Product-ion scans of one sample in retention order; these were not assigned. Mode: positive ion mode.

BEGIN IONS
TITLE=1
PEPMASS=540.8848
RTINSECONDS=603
200.953 100
226.949 43
239.977 16
134.996 13
347.157 12
158.959 12
295.953 12
137.052 12
129.989 11
538.619 11
END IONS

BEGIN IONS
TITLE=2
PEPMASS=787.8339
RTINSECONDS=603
226.955 100
379.922 35
242.926 31
158.961 27
362.928 26
354.880 23
311.927 20
378.919 20
243.941 19
265.964 19
END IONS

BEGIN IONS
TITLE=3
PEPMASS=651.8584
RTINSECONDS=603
226.952 100
243.944 43
362.924 32
242.923 31
158.966 24
200.952 24
404.917 21
294.937 19
134.998 18
381.205 18
END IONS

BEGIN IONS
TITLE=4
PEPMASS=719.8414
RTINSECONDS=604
226.951 100
294.933 24
362.925 24
378.911 23
592.377 19
430.913 17
311.013 17
404.908 17
242.937 17
150.996 17
END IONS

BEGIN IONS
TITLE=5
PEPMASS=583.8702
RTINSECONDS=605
226.951 100
243.944 40
158.965 34
242.926 27
200.953 22
330.899 15
258.902 14
257.218 13
265.963 13
195.130 12
END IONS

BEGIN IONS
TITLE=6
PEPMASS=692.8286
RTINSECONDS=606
226.952 100
216.922 50
200.952 39
352.897 33
158.975 21
353.911 21
243.930 18
129.988 18
353.074 17
517.458 17
END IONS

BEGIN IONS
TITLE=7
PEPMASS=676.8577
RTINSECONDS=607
226.952 100
404.920 85
336.928 56
472.903 30
158.967 25
200.952 24
474.923 21
650.870 21
404.858 19
430.910 19
END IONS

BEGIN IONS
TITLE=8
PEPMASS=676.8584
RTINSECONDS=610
336.929 100
404.913 79
472.901 36
200.954 34
265.959 33
226.950 29
469.933 26
634.870 22
401.937 20
337.933 19
END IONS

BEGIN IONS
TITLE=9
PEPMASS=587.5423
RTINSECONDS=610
587.550 100
226.950 46
362.932 19
404.913 14
158.965 14
200.957 12
317.201 12
281.926 11
512.433 10
430.910 10
END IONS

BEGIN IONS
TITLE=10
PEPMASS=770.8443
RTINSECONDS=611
226.953 100
362.930 45
430.917 23
294.939 20
158.966 11
498.909 10
431.923 6
566.891 6
633.345 5
291.159 5
END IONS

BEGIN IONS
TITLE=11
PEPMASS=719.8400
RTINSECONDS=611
226.953 100
378.923 29
310.928 17
430.916 16
90.979 15
447.897 15
362.928 14
497.279 14
200.950 13
420.890 13
END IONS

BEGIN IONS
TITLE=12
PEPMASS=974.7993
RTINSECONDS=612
430.918 100
498.917 38
226.954 36
702.878 27
362.929 26
566.891 25
634.887 21
158.966 18
294.937 17
838.875 16
END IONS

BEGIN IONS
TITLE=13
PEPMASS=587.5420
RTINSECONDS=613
158.972 100
336.931 97
200.958 73
226.952 66
193.084 46
179.033 45
556.377 41
333.957 39
385.149 38
232.190 37
END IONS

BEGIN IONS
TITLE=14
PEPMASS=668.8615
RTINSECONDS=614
226.952 100
158.963 38
362.930 30
244.969 15
339.944 13
227.951 12
294.940 12
200.957 11
364.925 11
430.819 11
END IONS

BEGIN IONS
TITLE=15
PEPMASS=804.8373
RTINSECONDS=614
226.952 100
362.922 41
158.964 33
336.931 30
566.900 29
430.915 24
635.898 23
514.877 22
308.962 21
702.870 21
END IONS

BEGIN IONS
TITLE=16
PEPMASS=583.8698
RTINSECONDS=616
226.950 100
158.963 90
265.956 65
243.942 62
200.953 42
554.378 29
129.988 28
499.483 25
581.261 25
218.912 24
END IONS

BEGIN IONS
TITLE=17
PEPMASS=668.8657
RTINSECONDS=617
226.953 100
294.944 45
362.928 32
430.919 29
498.906 22
200.958 19
267.273 18
556.849 18
433.929 17
462.044 16
END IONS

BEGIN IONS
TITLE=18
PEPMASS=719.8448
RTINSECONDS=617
226.952 100
294.944 52
243.943 43
242.923 34
378.914 28
158.959 27
379.914 20
394.899 20
265.959 19
362.949 19
END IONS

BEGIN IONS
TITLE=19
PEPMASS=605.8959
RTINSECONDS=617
200.951 100
265.967 38
226.950 33
336.926 32
158.963 23
446.927 15
132.987 14
369.037 13
536.285 13
368.108 13
END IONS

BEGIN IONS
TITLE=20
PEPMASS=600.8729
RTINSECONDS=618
226.953 100
362.930 74
430.915 32
200.959 23
294.942 21
598.908 21
371.245 21
245.921 20
397.886 20
291.882 19
END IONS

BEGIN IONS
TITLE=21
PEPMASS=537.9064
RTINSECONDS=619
200.953 100
158.961 31
197.970 30
226.950 28
129.986 25
535.318 20
535.423 20
268.940 17
536.299 17
265.966 17
END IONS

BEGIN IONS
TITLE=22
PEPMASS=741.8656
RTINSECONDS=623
336.924 100
226.950 73
401.930 33
158.967 31
265.960 31
404.917 27
200.953 24
446.901 21
472.887 19
362.925 17
END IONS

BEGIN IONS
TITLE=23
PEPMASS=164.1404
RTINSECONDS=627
135.104 100
134.097 74
120.081 51
149.121 27
136.107 20
164.144 20
119.070 17
148.114 15
150.121 15
93.080 15
END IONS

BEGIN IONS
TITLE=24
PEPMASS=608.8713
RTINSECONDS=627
336.927 100
200.954 64
226.951 33
265.959 26
404.919 21
158.965 19
472.907 16
270.978 14
294.949 12
243.949 12
END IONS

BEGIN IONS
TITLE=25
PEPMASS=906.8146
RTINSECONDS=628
430.916 100
226.952 77
362.927 75
498.906 40
566.887 34
294.938 26
363.931 19
499.891 18
702.862 16
541.912 15
END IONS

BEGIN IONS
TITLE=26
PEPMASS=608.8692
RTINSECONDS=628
200.953 100
265.960 23
226.952 15
266.967 13
270.977 13
605.420 12
268.959 11
249.140 11
129.991 10
430.916 10
END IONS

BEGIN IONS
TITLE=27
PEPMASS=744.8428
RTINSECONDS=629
226.953 100
472.902 66
401.937 52
469.922 47
336.924 39
265.964 33
404.920 33
430.924 31
473.925 29
402.940 18
END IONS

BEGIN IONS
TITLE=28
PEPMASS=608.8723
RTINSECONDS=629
200.952 100
336.930 56
265.961 47
226.949 46
158.964 34
447.912 32
430.913 23
337.924 19
404.915 17
334.951 15
END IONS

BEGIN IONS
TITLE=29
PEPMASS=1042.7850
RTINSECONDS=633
226.951 100
634.880 77
566.885 64
430.915 57
362.929 49
770.846 34
498.898 30
702.875 21
461.355 20
270.980 18
END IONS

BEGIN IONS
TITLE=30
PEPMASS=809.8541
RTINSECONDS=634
226.951 100
362.922 56
265.962 47
404.923 41
150.128 38
200.949 30
430.909 28
401.934 28
378.899 25
537.890 21
END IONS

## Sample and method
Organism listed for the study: Scleractinia
Mass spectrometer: maXis
Preparation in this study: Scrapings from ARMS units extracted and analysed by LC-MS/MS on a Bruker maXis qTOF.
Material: ARMS unit scrapings
Method: maXis qTOF LC-MS
Setting: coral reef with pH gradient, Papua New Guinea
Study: Papua New Guinea pH gradient ARMS
